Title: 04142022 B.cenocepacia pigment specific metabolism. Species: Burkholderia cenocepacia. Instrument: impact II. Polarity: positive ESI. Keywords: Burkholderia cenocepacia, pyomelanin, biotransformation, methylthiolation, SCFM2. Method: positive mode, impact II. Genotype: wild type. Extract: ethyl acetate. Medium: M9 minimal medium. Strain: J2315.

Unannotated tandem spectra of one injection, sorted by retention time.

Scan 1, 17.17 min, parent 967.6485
# m/z, intensity
967.6521, 1000

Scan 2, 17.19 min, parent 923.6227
# m/z, intensity
923.6259, 1000

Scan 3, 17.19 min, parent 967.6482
# m/z, intensity
967.6520, 1000

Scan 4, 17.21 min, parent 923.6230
# m/z, intensity
923.6254, 1000

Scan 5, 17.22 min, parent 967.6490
# m/z, intensity
967.6530, 1000

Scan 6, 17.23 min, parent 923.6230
# m/z, intensity
923.6266, 1000

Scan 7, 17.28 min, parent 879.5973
# m/z, intensity
537.3084, 12
879.5994, 1000

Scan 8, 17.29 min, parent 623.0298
# m/z, intensity
289.9429, 210
331.9533, 281
393.9700, 390
413.9776, 295
455.9862, 311
475.9927, 250
477.9886, 387
540.0062, 734
558.0188, 289
623.0308, 1000

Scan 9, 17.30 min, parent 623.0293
# m/z, intensity
115.0859, 300
331.9540, 346
393.9704, 377
413.9770, 265
455.9875, 245
475.9954, 351
477.9897, 427
540.0058, 865
558.0168, 320
623.0303, 1000

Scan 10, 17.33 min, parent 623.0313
# m/z, intensity
331.9516, 211
393.9716, 379
413.9761, 217
415.9711, 225
455.9884, 288
475.9940, 283
477.9892, 460
540.0067, 725
558.0153, 281
623.0308, 1000

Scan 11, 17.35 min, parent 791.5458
# m/z, intensity
86.0590, 14
365.3022, 18
791.5468, 1000

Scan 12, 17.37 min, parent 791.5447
# m/z, intensity
86.0596, 19
365.3015, 31
791.5469, 1000

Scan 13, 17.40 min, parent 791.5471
# m/z, intensity
86.0590, 18
791.5468, 1000

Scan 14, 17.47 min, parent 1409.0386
# m/z, intensity
563.5031, 1000
564.5058, 387
565.5107, 79
704.5214, 109
1409.0389, 391

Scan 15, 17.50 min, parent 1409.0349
# m/z, intensity
563.5032, 1000
564.5071, 369
565.5104, 71
704.5195, 127
705.5251, 42
1409.0388, 409

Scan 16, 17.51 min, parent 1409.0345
# m/z, intensity
563.5032, 1000
564.5066, 418
565.5078, 77
704.5217, 115
1409.0377, 388

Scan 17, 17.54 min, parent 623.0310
# m/z, intensity
289.9404, 198
331.9527, 253
393.9685, 406
415.9742, 216
455.9877, 280
475.9929, 340
477.9889, 340
540.0056, 820
558.0155, 273
623.0311, 1000

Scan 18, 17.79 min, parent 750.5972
# m/z, intensity
301.1410, 109
413.2654, 1000
414.2701, 243

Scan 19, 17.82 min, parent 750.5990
# m/z, intensity
301.1405, 130
413.2659, 1000
414.2684, 232
748.5443, 54

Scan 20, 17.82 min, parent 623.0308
# m/z, intensity
312.3269, 268
331.9543, 236
393.9689, 346
413.9772, 231
455.9883, 262
475.9942, 277
477.9904, 410
540.0074, 725
558.0174, 313
623.0301, 1000

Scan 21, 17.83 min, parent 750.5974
# m/z, intensity
301.1411, 113
413.2659, 1000
414.2687, 265
748.5479, 47

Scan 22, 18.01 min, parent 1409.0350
# m/z, intensity
563.5035, 1000
564.5070, 363
565.5096, 70
704.5226, 120
1409.0388, 396

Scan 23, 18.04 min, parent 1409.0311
# m/z, intensity
563.5034, 1000
564.5071, 397
565.5101, 74
704.5209, 100
1409.0399, 309

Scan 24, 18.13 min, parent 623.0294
# m/z, intensity
289.9434, 191
331.9533, 234
393.9715, 314
413.9768, 229
455.9889, 233
475.9949, 288
477.9886, 412
540.0071, 803
558.0165, 263
623.0314, 1000

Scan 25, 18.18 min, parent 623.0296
# m/z, intensity
289.9434, 135
331.9539, 213
393.9699, 363
415.9736, 148
455.9878, 248
475.9936, 307
477.9893, 318
540.0051, 599
558.0148, 227
623.0325, 1000

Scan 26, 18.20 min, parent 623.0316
# m/z, intensity
331.9536, 232
393.9708, 363
413.9778, 181
415.9729, 226
455.9870, 238
475.9931, 222
477.9890, 311
540.0070, 652
558.0161, 254
623.0293, 1000

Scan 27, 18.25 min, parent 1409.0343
# m/z, intensity
563.5033, 1000
564.5079, 379
565.5105, 82
704.5231, 120
705.5256, 46
1409.0405, 355

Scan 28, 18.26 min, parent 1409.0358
# m/z, intensity
563.5031, 1000
564.5062, 364
565.5117, 82
704.5190, 114
705.5238, 46
1409.0386, 379

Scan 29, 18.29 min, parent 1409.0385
# m/z, intensity
563.5029, 1000
564.5068, 383
565.5090, 76
704.5215, 100
705.5262, 62
1409.0374, 400

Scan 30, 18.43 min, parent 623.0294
# m/z, intensity
331.9524, 285
393.9702, 452
413.9778, 260
415.9695, 203
455.9877, 225
475.9956, 308
477.9893, 408
540.0063, 812
558.0154, 378
623.0305, 1000

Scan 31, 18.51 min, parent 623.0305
# m/z, intensity
331.9545, 231
393.9717, 312
413.9785, 218
415.9705, 192
455.9869, 275
475.9943, 294
477.9885, 390
540.0043, 691
558.0159, 237
623.0305, 1000

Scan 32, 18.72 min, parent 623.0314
# m/z, intensity
105.0693, 284
331.9532, 297
351.9599, 235
393.9705, 337
455.9896, 269
475.9932, 303
477.9911, 422
540.0073, 834
558.0175, 348
623.0300, 1000

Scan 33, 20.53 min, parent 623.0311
# m/z, intensity
331.9544, 292
393.9712, 368
413.9781, 197
415.9722, 231
455.9920, 224
475.9943, 362
477.9908, 416
540.0054, 931
558.0164, 283
623.0309, 1000

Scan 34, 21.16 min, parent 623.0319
# m/z, intensity
289.9435, 234
331.9541, 242
393.9706, 439
413.9760, 312
415.9724, 240
455.9866, 280
475.9931, 304
477.9901, 489
540.0056, 855
623.0309, 1000

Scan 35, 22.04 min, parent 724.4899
# m/z, intensity
439.2031, 229
495.2653, 739
496.2698, 272
551.3286, 311
552.3316, 140
663.4518, 844
664.4554, 490
665.4589, 105
685.4345, 1000
686.4373, 190

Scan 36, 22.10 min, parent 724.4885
# m/z, intensity
439.2044, 209
495.2656, 643
496.2696, 270
551.3289, 270
552.3336, 138
663.4520, 728
664.4555, 369
665.4607, 115
685.4343, 1000
686.4380, 176

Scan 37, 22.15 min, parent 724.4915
# m/z, intensity
439.2034, 176
495.2668, 610
496.2698, 215
551.3289, 251
552.3325, 119
607.3904, 92
663.4514, 677
664.4556, 367
685.4341, 1000
686.4361, 208

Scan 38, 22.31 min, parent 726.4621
# m/z, intensity
120.9661, 50
164.0090, 60
496.2680, 60
664.4543, 106
665.4590, 55
685.4343, 1000
686.4376, 467
687.4418, 120

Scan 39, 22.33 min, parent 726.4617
# m/z, intensity
120.9657, 52
164.0075, 76
495.2660, 53
496.2692, 57
664.4568, 96
665.4579, 58
685.4340, 1000
686.4382, 405
687.4405, 94

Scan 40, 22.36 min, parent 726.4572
# m/z, intensity
120.9656, 53
164.0087, 56
495.2663, 60
496.2693, 62
664.4571, 92
665.4568, 43
685.4346, 1000
686.4377, 462
687.4388, 79

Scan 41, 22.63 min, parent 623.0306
# m/z, intensity
331.9530, 194
393.9709, 451
413.9785, 225
415.9731, 237
455.9883, 239
475.9949, 309
477.9892, 415
540.0078, 725
558.0187, 316
623.0305, 1000

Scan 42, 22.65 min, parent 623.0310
# m/z, intensity
331.9538, 182
393.9712, 388
413.9796, 186
415.9737, 174
455.9873, 315
475.9957, 231
477.9893, 428
540.0067, 711
558.0153, 278
623.0313, 1000

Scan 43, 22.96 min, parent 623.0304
# m/z, intensity
331.9534, 279
393.9719, 414
413.9775, 196
415.9747, 179
455.9881, 257
475.9929, 331
477.9898, 388
540.0056, 811
558.0192, 249
623.0316, 1000

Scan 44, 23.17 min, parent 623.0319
# m/z, intensity
331.9544, 223
393.9707, 311
413.9753, 278
415.9737, 231
455.9880, 263
475.9932, 323
477.9909, 469
540.0062, 765
558.0159, 269
623.0311, 1000

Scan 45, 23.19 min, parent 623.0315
# m/z, intensity
331.9539, 357
393.9705, 572
413.9778, 316
415.9733, 272
455.9879, 371
475.9942, 406
477.9896, 553
540.0069, 911
558.0173, 341
623.0312, 1000

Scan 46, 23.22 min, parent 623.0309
# m/z, intensity
331.9537, 298
393.9706, 515
413.9768, 357
415.9732, 255
455.9876, 330
475.9934, 381
477.9891, 501
540.0056, 966
558.0161, 320
623.0309, 1000

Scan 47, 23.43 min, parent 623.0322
# m/z, intensity
331.9535, 338
393.9705, 543
413.9780, 360
415.9733, 280
455.9866, 315
475.9940, 417
477.9897, 572
540.0068, 1000
558.0178, 401
623.0315, 939

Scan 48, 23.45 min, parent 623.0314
# m/z, intensity
331.9542, 317
393.9708, 537
413.9763, 335
415.9732, 255
455.9872, 398
475.9946, 382
477.9901, 466
540.0066, 906
558.0166, 319
623.0319, 1000

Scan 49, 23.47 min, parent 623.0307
# m/z, intensity
331.9535, 364
393.9705, 576
413.9770, 396
415.9734, 301
455.9883, 373
475.9937, 458
477.9891, 598
540.0074, 1000
558.0168, 360
623.0316, 944

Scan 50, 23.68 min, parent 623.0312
# m/z, intensity
331.9532, 328
393.9706, 534
413.9768, 326
415.9731, 290
455.9874, 360
475.9946, 387
477.9894, 516
540.0061, 872
558.0157, 316
623.0322, 1000

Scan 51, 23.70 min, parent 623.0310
# m/z, intensity
331.9541, 325
393.9715, 565
413.9777, 314
415.9729, 294
455.9881, 342
475.9931, 388
477.9900, 563
540.0079, 1000
558.0166, 359
623.0322, 892

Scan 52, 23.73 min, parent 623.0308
# m/z, intensity
331.9533, 307
393.9706, 492
413.9765, 320
415.9711, 274
455.9870, 307
475.9940, 381
477.9889, 482
540.0067, 951
558.0161, 282
623.0322, 1000

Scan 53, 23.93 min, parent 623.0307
# m/z, intensity
331.9543, 300
393.9708, 541
413.9768, 327
415.9733, 254
455.9890, 364
475.9945, 433
477.9896, 557
540.0062, 1000
558.0178, 372
623.0312, 966

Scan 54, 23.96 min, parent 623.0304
# m/z, intensity
331.9534, 373
393.9717, 464
413.9771, 380
415.9726, 300
455.9884, 422
475.9937, 404
477.9900, 567
540.0072, 986
558.0183, 370
623.0321, 1000

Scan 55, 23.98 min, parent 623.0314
# m/z, intensity
331.9534, 363
393.9710, 595
413.9773, 341
415.9727, 291
455.9887, 412
475.9948, 399
477.9903, 537
540.0075, 1000
558.0188, 362
623.0318, 922

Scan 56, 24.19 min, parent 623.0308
# m/z, intensity
331.9535, 348
351.9609, 271
393.9719, 505
415.9719, 312
455.9886, 421
475.9958, 417
477.9894, 617
540.0072, 865
558.0162, 322
623.0305, 1000

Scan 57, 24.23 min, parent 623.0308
# m/z, intensity
331.9526, 306
393.9700, 568
413.9751, 253
415.9724, 287
455.9885, 266
475.9927, 388
477.9890, 454
540.0076, 858
558.0170, 268
623.0314, 1000

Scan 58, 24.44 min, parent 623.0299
# m/z, intensity
331.9541, 430
351.9601, 242
393.9703, 528
413.9787, 308
455.9877, 305
475.9932, 404
477.9891, 517
540.0071, 944
558.0165, 349
623.0310, 1000

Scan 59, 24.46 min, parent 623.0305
# m/z, intensity
331.9550, 405
351.9608, 268
393.9700, 475
413.9774, 327
455.9895, 282
475.9944, 306
477.9913, 576
540.0074, 988
558.0164, 333
623.0310, 1000

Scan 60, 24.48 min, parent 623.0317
# m/z, intensity
331.9538, 320
393.9712, 531
413.9779, 315
415.9741, 332
455.9865, 350
475.9926, 340
477.9906, 479
540.0063, 987
558.0181, 320
623.0319, 1000

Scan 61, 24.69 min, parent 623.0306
# m/z, intensity
331.9536, 376
393.9710, 441
413.9781, 390
415.9727, 305
455.9882, 314
475.9935, 358
477.9901, 563
540.0065, 1000
558.0179, 443
623.0330, 880

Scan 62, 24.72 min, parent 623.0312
# m/z, intensity
289.9421, 272
331.9543, 351
393.9706, 469
413.9789, 290
455.9875, 268
475.9954, 395
477.9893, 485
540.0054, 884
558.0187, 403
623.0323, 1000
